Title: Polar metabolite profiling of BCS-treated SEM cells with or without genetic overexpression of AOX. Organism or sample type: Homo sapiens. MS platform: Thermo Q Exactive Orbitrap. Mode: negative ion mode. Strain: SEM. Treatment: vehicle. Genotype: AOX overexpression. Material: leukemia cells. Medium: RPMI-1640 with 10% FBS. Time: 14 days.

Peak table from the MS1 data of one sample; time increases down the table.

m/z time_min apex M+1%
399.962 5.22 9.7e5 -
229.999 5.25 1.2e6 -
307.127 5.25 1.1e6 -
139.029 5.25 1.1e6 -
151.994 5.25 9.6e5 -
350.953 5.29 8.2e5 -
303.957 5.31 8.0e5 -
167.988 5.32 1.0e6 -
243.989 5.39 8.9e5 -
399.968 5.42 7.7e5 -
260.013 5.48 9.9e5 -
350.953 5.48 6.8e5 -
263.973 5.51 5.4e5 -
416.947 5.61 7.1e5 -
586.993 5.64 9.8e5 -
594.978 5.64 7.5e5 -
183.987 5.64 5.3e5 -
227.202 5.64 4.7e5 -
129.092 5.64 4.6e5 -
288.917 5.64 3.9e5 -
369.003 5.64 2.7e5 -
246.005 5.64 2.1e5 -
274.000 5.66 1.1e6 -
307.022 5.66 5.3e5 -
321.000 5.66 2.5e5 -
257.930 5.66 2.0e5 -
365.994 5.66 7.7e5 -
178.992 5.66 6.4e5 -
378.970 5.66 4.3e5 -
381.989 5.66 3.5e5 -
139.998 5.66 2.9e5 -
154.003 5.66 2.7e5 -
372.971 5.66 1.8e5 -
379.978 5.68 1.2e6 -
75.009 5.68 7.6e5 -
297.047 5.68 3.9e5 -
139.005 5.68 3.6e5 -
294.993 5.68 3.0e5 -
239.060 5.68 2.9e5 -
151.994 5.68 2.7e5 -
814.922 5.68 2.4e5 -
241.217 5.68 1.9e5 -
139.010 5.68 1.8e5 -
249.150 5.68 1.5e5 -
371.066 5.68 1.3e5 -
261.149 5.68 1.2e5 -
124.987 5.68 1.1e5 -
286.919 5.70 6.2e5 -
348.996 5.70 3.4e5 -
812.924 5.71 8.7e5 -
246.023 5.71 4.6e5 -
458.903 5.71 2.9e5 -
84.332 5.71 2.4e5 -
76.970 5.71 2.3e5 -
166.015 5.71 2.1e5 -
73.029 5.71 1.7e5 -
382.982 5.71 1.7e5 -
154.048 5.71 1.6e5 -
349.014 5.71 1.2e5 -
184.003 5.71 9.2e4 -
394.747 5.73 2.3e5 -
245.039 5.73 1.2e5 -
122.025 5.73 5.5e5 -
625.952 5.73 3.8e5 -
93.034 5.73 3.7e5 -
584.977 5.73 2.5e5 -
185.155 5.73 1.9e5 -
146.025 5.73 1.7e5 -
131.035 5.73 1.6e5 -
382.965 5.73 1.2e5 -
350.004 5.75 1.7e5 -
382.986 5.75 8.3e4 -
143.071 5.76 2.5e5 -
185.082 5.76 1.8e5 -
264.160 5.76 1.8e5 -
205.160 5.76 1.7e5 -
114.019 5.76 1.4e5 -
158.127 5.76 1.4e5 -
125.047 5.76 1.1e5 -
279.233 5.76 9.6e4 -
198.061 5.76 8.8e4 -
367.991 5.76 6.3e4 -
106.996 5.78 5.3e5 -
166.054 5.78 3.9e5 -
241.020 5.78 1.6e5 -
183.103 5.78 1.3e5 -
82.961 5.78 1.3e5 -
588.991 5.78 1.2e5 -
231.012 5.78 9.2e4 -
626.955 5.80 1.1e5 -
248.973 5.81 4.7e5 -
112.988 5.81 3.9e5 -
587.995 5.81 2.8e5 -
84.332 5.81 2.4e5 -
110.025 5.81 2.0e5 -
95.980 5.81 1.2e5 -
245.039 5.81 6.2e4 -
426.937 5.83 9.7e5 -
394.987 5.83 6.7e5 -
311.169 5.83 5.6e5 -
153.992 5.83 3.7e5 -
325.185 5.83 3.4e5 -
339.201 5.83 3.4e5 -
153.993 5.83 3.3e5 -
281.248 5.83 3.0e5 -
151.040 5.83 3.0e5 -
244.974 5.83 2.5e5 -
216.979 5.83 2.4e5 -
237.125 5.83 2.1e5 -
257.874 5.83 1.9e5 -
87.996 5.83 1.6e5 -
297.153 5.83 1.5e5 -
394.745 5.83 1.5e5 -
326.188 5.83 1.4e5 -
248.080 5.83 1.1e5 -
265.148 5.83 9.5e4 -
113.024 5.83 9.2e4 -
561.989 5.86 1.2e5 -
354.012 5.86 9.8e4 -
336.328 5.86 5.1e4 -
199.170 5.88 5.5e5 -
197.977 5.88 1.9e5 -
278.012 5.88 1.9e5 -
242.176 5.88 1.5e5 -
122.007 5.88 1.3e5 -
781.955 5.88 1.3e5 -
74.991 5.88 1.2e5 -
744.988 5.88 1.1e5 -
776.962 5.88 8.9e4 -
425.988 5.88 6.4e4 -
274.895 5.88 6.3e4 -
275.135 5.88 5.8e4 -
249.170 5.88 5.7e4 -
297.244 5.88 5.3e4 -
294.179 5.91 1.4e5 -
201.982 5.91 1.3e5 -
80.779 5.91 1.0e5 -
216.030 5.91 8.8e4 -
277.944 5.91 6.9e4 -
247.025 5.91 5.7e4 -
285.271 5.91 5.5e4 -
309.171 5.91 5.4e4 -
115.076 5.93 9.3e5 -
115.040 5.93 4.1e5 -
135.971 5.93 1.4e5 -
135.945 5.93 1.3e5 -
154.996 5.93 1.1e5 -
166.040 5.93 8.9e4 -
116.035 5.93 8.3e4 -
291.007 5.93 7.3e4 -
211.134 5.93 6.0e4 -
460.900 5.96 1.8e5 -
139.998 5.96 1.5e5 -
80.780 5.96 1.3e5 -
124.018 5.96 9.8e4 -
167.988 5.96 7.5e4 -
274.890 5.96 6.6e4 -
385.978 5.96 6.5e4 -
293.997 5.96 5.1e4 -
395.180 5.98 1.0e5 -
277.018 5.98 2.9e5 -
373.022 5.98 2.2e5 -
200.986 5.98 1.4e5 -
564.022 5.98 1.1e5 -
185.112 5.98 1.0e5 -
353.017 5.98 9.9e4 -
377.054 5.98 9.4e4 -
160.061 5.98 8.2e4 -
241.145 5.98 6.9e4 -
185.986 5.98 6.7e4 -
227.165 5.98 5.7e4 -
172.142 5.98 5.7e4 -
407.028 6.00 8.6e4 -
171.103 6.01 3.7e5 -
229.977 6.01 3.1e5 -
780.952 6.01 2.9e5 -
144.030 6.01 1.9e5 -
208.986 6.01 1.8e5 -
415.010 6.01 1.3e5 -
152.035 6.01 9.4e4 -
389.052 6.01 7.9e4 -
423.059 6.01 7.7e4 -
197.913 6.01 7.5e4 -
726.962 6.01 7.2e4 -
287.923 6.01 7.2e4 -
290.040 6.01 6.0e4 -
551.023 6.01 5.6e4 -
352.972 6.01 5.4e4 -
274.988 6.03 7.4e4 -
226.996 6.03 3.9e5 -
148.033 6.03 2.6e5 -
193.024 6.03 1.8e5 -
197.977 6.03 1.7e5 -
191.039 6.03 1.6e5 -
80.780 6.03 1.5e5 -
213.186 6.03 1.3e5 -
136.101 6.03 9.5e4 -
177.092 6.03 9.4e4 -
141.019 6.03 8.9e4 -
100.004 6.03 8.6e4 -
459.905 6.03 8.0e4 -
233.016 6.03 7.1e4 -
291.160 6.03 6.7e4 -
116.072 6.03 5.9e4 -
236.105 6.03 5.9e4 -
362.812 6.03 5.7e4 -
244.007 6.03 5.1e4 -
130.023 6.06 7.4e5 -
364.052 6.06 3.7e5 -
129.056 6.06 2.8e5 -
127.004 6.06 1.8e5 -
112.012 6.06 1.7e5 -
103.004 6.06 9.7e4 -
129.014 6.06 9.5e4 -
199.098 6.06 9.5e4 -
248.080 6.06 8.7e4 -
367.991 6.06 8.6e4 -
96.009 6.06 8.2e4 -
312.172 6.06 7.7e4 -
135.045 6.06 7.1e4 -
263.041 6.06 6.4e4 -
392.036 6.07 3.9e5 -
539.011 6.07 1.5e5 -
418.044 6.07 7.2e4 -
100.012 6.08 1.8e5 -
153.992 6.08 1.4e5 -
205.035 6.08 1.2e5 -
394.758 6.08 1.1e5 -
425.003 6.08 8.8e4 -
122.033 6.08 6.9e4 -
287.005 6.08 5.2e4 -
228.993 6.10 1.4e5 -
102.020 6.10 9.9e5 -
165.041 6.10 8.6e5 -
83.014 6.10 5.7e5 -
401.057 6.10 3.2e5 -
115.004 6.10 2.9e5 -
146.025 6.10 1.3e5 -
137.024 6.10 1.2e5 -
480.071 6.10 9.8e4 -
205.160 6.10 9.8e4 -
218.031 6.10 9.7e4 -
608.975 6.10 9.3e4 -
365.055 6.10 9.0e4 -
226.013 6.10 8.9e4 -
385.979 6.10 8.8e4 -
277.943 6.10 8.2e4 -
234.158 6.10 8.2e4 -
222.982 6.10 7.8e4 -
384.098 6.10 5.5e4 -
363.031 6.12 1.2e5 -
275.038 6.12 8.9e4 -
383.047 6.13 8.9e5 -
365.035 6.13 3.5e5 -
353.007 6.13 3.4e5 -
289.037 6.13 2.6e5 -
394.987 6.13 2.1e5 -
124.988 6.13 1.9e5 -
509.034 6.13 1.7e5 -
527.043 6.13 1.5e5 -
197.996 6.13 1.5e5 -
118.014 6.13 1.5e5 -
113.991 6.13 1.3e5 -
199.022 6.13 1.3e5 -
422.003 6.13 1.3e5 -
200.010 6.13 8.3e4 -
168.984 6.13 7.8e4 -
154.996 6.13 7.6e4 -
223.018 6.13 6.9e4 -
558.024 6.13 6.7e4 -
372.026 6.13 6.3e4 -
503.196 6.13 6.2e4 -
382.063 6.13 6.2e4 -
167.988 6.13 5.3e4 -
556.025 6.15 8.6e5 -
409.043 6.15 8.6e5 17
390.036 6.15 7.4e5 -
274.988 6.15 8.7e4 -
217.020 6.15 8.5e5 11
71.014 6.15 4.0e5 -
106.996 6.15 2.4e5 -
390.049 6.15 2.3e5 -
321.046 6.15 1.5e5 -
139.005 6.15 1.0e5 -
113.024 6.15 9.5e4 -
172.025 6.15 9.1e4 -
127.040 6.15 9.0e4 -
227.005 6.15 8.6e4 -
469.010 6.15 8.2e4 -
210.983 6.15 7.2e4 -
381.078 6.15 6.9e4 -
487.020 6.15 6.8e4 -
232.007 6.15 6.5e4 -
118.030 6.15 6.1e4 -
362.946 6.17 1.3e5 -
419.068 6.17 5.9e4 -
87.009 6.18 8.2e5 -
192.023 6.18 5.6e5 -
408.046 6.18 2.6e5 -
384.050 6.18 1.5e5 -
563.008 6.18 1.4e5 -
131.024 6.18 1.3e5 -
395.173 6.18 1.0e5 -
269.248 6.18 1.0e5 -
153.990 6.18 9.5e4 -
802.933 6.18 9.5e4 -
247.026 6.18 8.7e4 -
363.178 6.18 6.7e4 -
277.009 6.20 1.2e6 -
288.041 6.20 9.2e4 -
187.022 6.20 2.6e5 -
573.031 6.20 1.6e5 -
173.118 6.20 9.0e4 -
220.007 6.20 7.1e4 -
241.145 6.20 6.6e4 -
281.015 6.20 5.7e4 -
316.040 6.22 2.9e5 25
577.003 6.22 1.3e5 -
337.022 6.23 2.6e5 -
781.954 6.23 1.3e5 -
393.038 6.23 1.2e5 -
88.988 6.23 1.1e5 -
200.986 6.23 8.4e4 -
182.989 6.23 8.3e4 -
235.034 6.23 7.7e4 -
139.998 6.23 7.4e4 -
90.750 6.23 6.4e4 -
229.010 6.23 5.7e4 -
402.060 6.23 5.4e4 -
557.023 6.25 2.7e5 -
427.054 6.25 1.5e5 -
177.092 6.25 1.2e5 -
201.981 6.25 8.9e4 -
228.205 6.25 7.4e4 -
207.023 6.25 6.8e4 -
307.047 6.25 6.7e4 -
225.150 6.25 5.7e4 -
354.960 6.25 5.4e4 -
234.034 6.27 3.1e5 -
209.003 6.28 1.4e5 -
211.134 6.28 6.2e4 -
333.019 6.28 5.3e4 -
274.889 6.28 5.2e4 -
595.979 6.30 5.2e4 -
593.978 6.30 3.3e5 -
154.014 6.30 1.8e5 -
144.002 6.30 1.7e5 -
80.891 6.30 8.4e4 -
185.112 6.30 8.4e4 -
200.010 6.30 7.9e4 -
113.024 6.30 6.6e4 -
99.045 6.30 5.5e4 -
203.083 6.33 4.4e5 -
148.044 6.33 2.3e5 -
172.142 6.33 8.2e4 -
113.061 6.33 7.0e4 -
113.991 6.33 6.0e4 -
528.047 6.33 5.7e4 -
274.988 6.35 8.9e4 -
398.968 6.35 7.3e4 -
143.108 6.35 1.2e6 -
400.949 6.35 6.0e4 -
428.874 6.35 5.3e4 -
297.244 6.35 5.2e4 -
363.039 6.37 1.4e5 -
275.044 6.37 1.1e5 -
362.969 6.38 1.9e5 -
274.997 6.38 1.9e5 -
749.984 6.38 1.5e5 -
197.977 6.38 1.3e5 -
197.979 6.38 1.1e5 -
255.019 6.38 9.7e4 -
135.045 6.38 9.5e4 -
203.017 6.38 9.2e4 -
349.014 6.38 7.4e4 -
248.002 6.38 6.9e4 -
207.023 6.38 6.8e4 -
518.016 6.38 6.7e4 -
121.051 6.38 5.9e4 -
782.952 6.38 5.9e4 -
122.007 6.38 5.2e4 -
154.058 6.40 7.0e5 -
729.997 6.40 3.1e5 -
80.780 6.40 3.0e5 -
715.015 6.40 1.0e5 -
700.023 6.40 5.1e4 -
261.995 6.40 5.0e4 -
748.981 6.43 3.9e5 -
236.005 6.43 2.2e5 -
770.962 6.43 1.3e5 -
173.118 6.43 8.5e4 -
440.970 6.43 6.9e4 -
143.035 6.43 6.4e4 -
362.809 6.43 6.1e4 -
223.018 6.43 5.9e4 -
335.059 6.45 8.4e4 -
334.975 6.45 8.1e4 -
425.988 6.45 2.8e5 -
311.995 6.45 6.5e4 -
535.029 6.45 6.1e4 -
